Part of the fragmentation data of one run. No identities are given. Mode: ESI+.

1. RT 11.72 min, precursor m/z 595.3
strong (>30%): 595.4
medium (5-30%): 111.1 135.0 156.9 159.0 216.9 227.0 254.3 259.1 265.2 284.3 294.9 320.9 362.9 371.3 388.9 411.3 429.3 458.2 469.2 492.6 494.8 510.3 510.6 513.2 524.8 525.3 526.3 553.4 555.5 587.3 593.2 593.3 595.2 595.3 595.6

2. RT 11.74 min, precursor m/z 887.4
strong (>30%): 887.6
medium (5-30%): 227.0 430.9 533.3 534.2 575.3 592.3 593.3 594.3 609.3 885.6
weak (<5%): 198.0 266.0 295.0 362.9 382.3 459.2 488.2 494.6 515.2 531.2 543.2 549.3 550.3 565.2 576.3 577.3 608.3 610.3 611.3 809.5 816.5 869.6 870.5 885.8 887.3

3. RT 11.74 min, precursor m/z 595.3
strong (>30%): 595.4
medium (5-30%): 130.0 151.0 165.2 226.9 243.1 254.3 294.9 362.9 378.1 385.2 388.0 451.2 463.3 464.5 525.3 526.3 530.5 540.5 551.6 553.4 554.5 555.5 565.6 593.2 593.3 593.4 593.5 595.5 595.7
weak (<5%): 215.1 268.3 512.2 531.5 592.9 595.5

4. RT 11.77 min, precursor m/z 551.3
strong (>30%): 508.4 509.4 551.2
medium (5-30%): 130.0 158.9 199.0 226.9 256.2 282.2 464.4 481.1 482.1 510.4 543.2 549.2 551.1 551.5 551.7
weak (<5%): 191.1 201.0 214.5 215.0 246.0 255.2 269.2 282.9 310.2 343.1 381.1 415.4 474.0 483.1 507.3 508.3 548.7 551.3

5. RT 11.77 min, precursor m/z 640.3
strong (>30%): 136.1 265.9 569.1 640.2
medium (5-30%): 122.1 129.9 130.1 134.0 160.6 186.0 197.9 198.9 217.1 242.8 283.2 310.2 351.0 364.8 371.0 473.0 474.8 498.0 504.8 508.8 513.1 522.4 536.1 542.0 582.4 597.3 620.2 637.0 638.3 638.4 638.5 640.5

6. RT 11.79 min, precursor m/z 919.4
strong (>30%): 226.8 477.0 503.0 503.9 530.9 590.9 677.9 832.1 875.0 901.0 902.0
medium (5-30%): 129.9 158.9 243.8 268.1 466.0 466.5 467.5 498.6 515.0 546.9 568.9 591.9 592.9 598.9 676.9 789.6 815.1 833.0 834.1 859.0 866.0 883.0 903.0 915.8 917.0

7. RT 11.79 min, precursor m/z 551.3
strong (>30%): 508.2 551.0
medium (5-30%): 59.9 122.0 186.0 200.0 226.8 232.8 254.1 256.1 256.9 257.1 259.0 282.1 285.1 296.2 302.9 318.9 402.5 454.8 465.9 481.0 482.0 483.9 485.0 497.2 509.2 510.2 520.3 548.1 548.3 548.9 549.2 550.9 551.3 551.5

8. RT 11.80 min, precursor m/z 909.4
strong (>30%): 226.8 887.0 905.0
medium (5-30%): 149.0 158.9 221.8 265.8 362.7 430.7 438.7 460.0 494.3 498.6 515.9 536.9 538.9 554.9 555.9 557.9 566.6 591.9 592.9 598.9 605.5 634.5 686.3 702.4 703.4 770.4 826.0 828.0 886.0 888.0 889.0 904.0 906.0

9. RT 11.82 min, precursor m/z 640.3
strong (>30%): 640.0
medium (5-30%): 131.1 150.0 155.0 158.9 197.9 199.0 225.0 226.8 228.0 242.1 244.0 247.0 264.1 265.8 311.1 313.9 362.7 364.7 370.9 401.7 409.9 437.0 506.8 508.6 521.3 529.8 558.9 571.0 581.3 595.3 598.1 637.3 637.9 638.0 640.6

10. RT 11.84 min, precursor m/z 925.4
strong (>30%): 226.8 265.8 430.6 466.0 560.9 590.9 591.9 593.9 677.9 834.1 835.1 865.0 866.0 889.0 907.0 921.0 922.0 923.0
medium (5-30%): 158.9 261.0 466.9 478.0 496.0 503.9 521.9 531.9 537.9 567.0 610.9 678.9 700.4 859.0 893.0 894.0 920.0 923.0

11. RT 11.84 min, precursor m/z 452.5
strong (>30%): 452.2
medium (5-30%): 168.0 214.1 240.8 298.0 318.8 343.1 368.0 385.0 412.9 450.9 452.3 452.5
weak (<5%): 133.0 200.7 228.1 382.9 450.0 450.1 452.2

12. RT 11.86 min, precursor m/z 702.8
strong (>30%): 158.9 226.8 362.7 430.7
medium (5-30%): 265.8 294.8 363.7 401.7 432.7 498.6 499.6 566.5 634.5 700.0 701.0 702.4
weak (<5%): 54.1 134.9 160.9 230.8 370.9 431.7 437.9 500.6 503.0 563.5 569.0 638.2 669.1 672.0 698.0 699.0 700.1 701.1 703.0 703.0

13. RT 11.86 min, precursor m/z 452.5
strong (>30%): 452.2
medium (5-30%): 96.0 123.0 141.0 214.1 250.9 381.1 393.0 449.0 449.2 450.1 450.9
weak (<5%): 284.7 346.0 370.8 384.9 448.9 450.0

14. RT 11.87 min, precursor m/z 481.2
strong (>30%): 481.0
medium (5-30%): 127.0 136.0 226.8 243.1 250.0 256.1 271.0 284.1 304.8 345.7 346.9 376.0 388.5 436.0 438.1 441.0 442.0 446.5 474.5 478.1 478.5 478.5 479.0 479.1 479.5 481.1 481.1 481.3

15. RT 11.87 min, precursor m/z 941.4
strong (>30%): 158.9 226.8 265.8 362.7 477.0 522.3 526.9 537.9 698.9 699.9 700.9 702.5 815.1 837.0 865.0
medium (5-30%): 242.8 282.9 294.8 363.7 430.7 456.4 498.9 502.9 525.9 536.9 553.9 566.5 608.9 612.9 635.5 771.4 854.0 889.1 891.2 924.0 938.3

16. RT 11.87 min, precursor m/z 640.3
strong (>30%): 226.8 569.0 640.0
medium (5-30%): 157.0 198.9 215.0 232.0 234.0 265.8 309.1 310.1 311.1 333.8 401.7 426.1 436.7 438.7 444.7 508.6 515.6 553.0 554.0 554.9 570.0 573.1 581.3 583.5 591.6 595.9 606.5 616.5 617.6 637.0 638.0 640.5 640.6

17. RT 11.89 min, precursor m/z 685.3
strong (>30%): 683.0 685.0
medium (5-30%): 682.0 682.2
weak (<5%): 129.9 133.0 158.9 190.0 226.8 281.8 282.1 283.1 292.8 300.1 301.0 304.8 341.1 379.7 450.8 477.7 486.6 498.6 589.0 613.0 614.0 616.0 617.5 653.8 664.1 666.4 683.1 683.2 683.2 683.8 685.1 685.6

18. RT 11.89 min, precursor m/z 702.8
strong (>30%): 158.9 226.8 430.7 566.6 703.0
medium (5-30%): 109.0 132.0 133.0 156.9 175.0 180.9 222.9 265.8 277.6 294.8 316.6 362.7 364.9 390.9 431.7 432.7 469.1 490.8 495.0 498.6 567.6 581.2 639.6 640.9 663.1 672.5 699.1 699.2 701.0 701.1 702.6

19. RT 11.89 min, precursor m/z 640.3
strong (>30%): 569.0 640.0
medium (5-30%): 136.0 207.8 226.8 243.8 247.1 259.0 265.8 282.1 287.0 304.8 312.1 336.7 359.0 364.7 368.8 438.9 501.6 504.7 507.5 516.0 530.0 534.3 556.5 567.0 573.0 586.1 594.2 594.5 600.2 603.5 636.8 637.2 638.2 640.0

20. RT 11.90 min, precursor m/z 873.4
strong (>30%): 226.8 430.7 873.0
medium (5-30%): 121.9 129.9 158.9 164.9 216.8 217.0 227.8 241.9 254.1 265.8 294.8 324.8 362.7 397.0 441.0 452.3 456.0 459.0 498.6 502.9 519.9 535.9 563.9 566.6 592.5 605.5 668.4 702.4 771.4 803.4 814.0 870.0 871.2

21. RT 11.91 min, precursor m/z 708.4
strong (>30%): 438.9 495.0 496.0 551.0 663.1 708.1
medium (5-30%): 265.8 382.9 401.7 552.0 553.0 607.0 608.0 639.0 664.1 665.1 666.1 705.0 706.0 706.5
weak (<5%): 89.4 90.9 129.9 226.8 322.2 431.9 439.9 440.9 453.1 498.6 664.2 673.5 704.0 706.2 706.8 708.3

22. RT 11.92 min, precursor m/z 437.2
strong (>30%): 437.0
medium (5-30%): 265.8 370.9 434.0
weak (<5%): 207.9 226.8 230.9 236.8 296.0 320.7 370.0 372.7 434.0 435.0 435.0

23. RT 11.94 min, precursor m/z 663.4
strong (>30%): 362.7 438.9 495.0 496.0 551.0 663.1
medium (5-30%): 91.0 107.0 158.9 160.9 226.8 243.0 250.7 306.9 320.7 325.0 331.0 362.9 379.7 382.9 383.9 420.0 430.7 439.9 441.0 472.0 497.0 498.6 514.7 528.5 552.0 595.0 607.0 608.0 661.0 663.0

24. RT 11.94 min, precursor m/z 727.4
strong (>30%): 685.0 686.0
medium (5-30%): 687.0
weak (<5%): 688.0 727.0 727.6

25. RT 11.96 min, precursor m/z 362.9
strong (>30%): 158.9 226.8
medium (5-30%): 182.9 232.8 360.9 360.9 361.0 362.9
weak (<5%): 53.0 90.9 148.9 224.8 227.2 227.8 228.8 291.9 297.8 316.0 324.8 345.0 359.9 360.1 360.2 361.1 363.0

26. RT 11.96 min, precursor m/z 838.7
strong (>30%): 173.0 226.8
medium (5-30%): 158.0 158.9 171.9 174.0 178.1 265.8 294.8 304.8 358.8 362.7 399.1 430.7 498.6 566.5 634.5 685.0 688.1 702.4 703.4 770.4 771.0 838.3
weak (<5%): 73.7 175.0 262.7 298.8 328.1 437.6 469.7 472.7 627.6 702.5 763.1 793.2

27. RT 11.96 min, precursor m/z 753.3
strong (>30%): 685.0 686.0
medium (5-30%): 93.0 94.0 107.9 133.9 148.9 158.9 226.8 246.9 265.8 347.0 362.7 379.7 413.0 419.0 419.5 420.0 424.0 430.7 486.6 496.3 512.6 620.6 669.0 683.0 687.0 689.2 702.5 708.9 710.9 712.0 727.0 741.5 749.1 753.0

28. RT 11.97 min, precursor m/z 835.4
strong (>30%): 173.0 226.8
medium (5-30%): 174.0 175.0 291.1 362.7 430.7 498.6 507.0 566.5 686.0 702.4 770.4 771.0
weak (<5%): 173.0 176.0 178.1 227.8 261.0 286.7 294.8 302.9 303.0 324.9 359.0 362.8 363.7 467.5 634.5 685.0 687.0 701.4 732.6 747.1 773.0 835.1

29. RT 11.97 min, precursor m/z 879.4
strong (>30%): 217.0
medium (5-30%): 215.0 218.0 226.8 265.8
weak (<5%): 97.4 129.9 158.9 186.4 212.9 214.0 214.1 215.0 216.0 216.8 219.0 239.1 243.8 266.8 283.1 362.7 387.0 430.7 470.6 508.9 547.5 551.9 579.5 609.5 636.1 676.5 742.5 809.4 810.7 815.0 877.2

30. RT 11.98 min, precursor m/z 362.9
strong (>30%): 158.9 226.8
medium (5-30%): 75.1 90.9 195.6 214.7 216.1 233.1 303.0 318.9 360.9 360.9 362.9 363.0 363.0

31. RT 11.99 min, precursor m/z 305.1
strong (>30%): 305.0
medium (5-30%): 231.3 302.9 303.0 303.0 304.9 305.1
weak (<5%): 90.6 118.1 129.9 226.8 305.1

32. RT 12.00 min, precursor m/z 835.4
strong (>30%): 173.0 226.8
medium (5-30%): 65.4 91.6 103.9 103.9 110.2 158.9 172.0 173.0 174.0 176.0 177.0 185.8 269.8 362.7 362.8 363.7 420.6 430.7 453.6 455.8 489.5 499.6 507.5 566.5 634.5 685.0 686.0 702.4 703.4 770.4 831.4 832.0 835.0 835.1

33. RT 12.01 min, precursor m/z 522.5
strong (>30%): 522.3
weak (<5%): 143.0 173.1 184.8 204.9 213.4 268.1 270.2 271.1 271.2 317.7 322.9 337.7 338.8 356.0 362.0 362.5 381.0 383.0 385.7 388.6 406.0 409.9 417.7 437.0 465.0 485.5 501.7 503.0 505.0 519.0 519.8 520.0 520.3 520.9 521.0

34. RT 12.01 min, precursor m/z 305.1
strong (>30%): 305.0
medium (5-30%): 241.1 302.9 303.0
weak (<5%): 54.7 260.0 303.0

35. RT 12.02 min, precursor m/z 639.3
strong (>30%): 639.0
medium (5-30%): 156.0 158.9 185.0 200.8 226.8 227.8 228.8 230.8 231.9 249.8 265.8 268.1 283.1 294.8 311.1 321.0 362.7 364.7 455.9 506.0 509.7 532.9 553.5 553.9 569.0 595.1 606.0 608.5 608.9 635.3 637.0 637.2 639.1 639.2 639.5

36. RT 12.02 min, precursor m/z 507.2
strong (>30%): 507.0
medium (5-30%): 127.1 142.0 158.9 160.9 226.8 232.8 235.8 257.1 260.8 265.8 370.8 381.0 436.9 437.0 438.0 438.9 441.0 442.0 452.0 459.0 464.0 466.2 472.7 504.0 504.0 504.2 504.3 504.9 505.0 505.0 505.2 506.9 506.9 507.5

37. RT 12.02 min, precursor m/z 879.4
strong (>30%): 217.0
medium (5-30%): 174.4 215.0 216.0 218.0 219.0 226.8 265.8 430.7 815.0
weak (<5%): 54.4 78.6 158.9 196.0 208.8 214.2 215.0 216.8 217.0 270.8 278.8 283.8 326.9 333.8 362.7 373.7 431.7 471.6 589.5 605.5 606.6 639.0 725.0 741.4 745.0 875.0

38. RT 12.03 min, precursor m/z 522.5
strong (>30%): 522.3
medium (5-30%): 270.2
weak (<5%): 69.2 127.4 148.8 173.2 226.8 228.1 256.9 271.2 280.9 282.1 316.8 332.2 376.8 388.6 408.1 452.8 455.1 456.1 456.6 462.0 464.2 469.7 480.2 507.1 518.8 519.0 519.3 520.0 520.3 520.3 520.5 521.0 522.5 522.6

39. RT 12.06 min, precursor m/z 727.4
strong (>30%): 685.2 686.2 727.2
medium (5-30%): 158.9 198.1 216.9 226.9 282.9 615.2 657.2 662.8 685.4 687.2 688.2 696.8 724.3 724.8 725.1 727.4 727.4
weak (<5%): 197.9 214.0 252.8 315.1 386.1 427.9 457.1 483.7 504.1 506.0 523.4 537.2 561.2 686.3 725.2 725.3

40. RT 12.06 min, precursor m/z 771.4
strong (>30%): 226.9 771.3
medium (5-30%): 108.1 112.1 158.9 163.0 227.9 265.9 327.1 362.8 430.8 430.8 431.8 456.7 458.1 469.8 495.1 498.8 500.8 507.1 509.7 522.4 525.2 566.7 567.7 634.7 635.7 637.1 665.4 702.6 703.4 706.4 724.6 726.4 767.3 769.2

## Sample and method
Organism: Cyanobacteria
Acquired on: maXis
Preparation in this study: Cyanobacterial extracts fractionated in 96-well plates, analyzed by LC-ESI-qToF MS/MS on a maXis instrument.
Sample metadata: method: LC-ESI-qToF MS/MS, maXis
Data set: Cyanobacteria
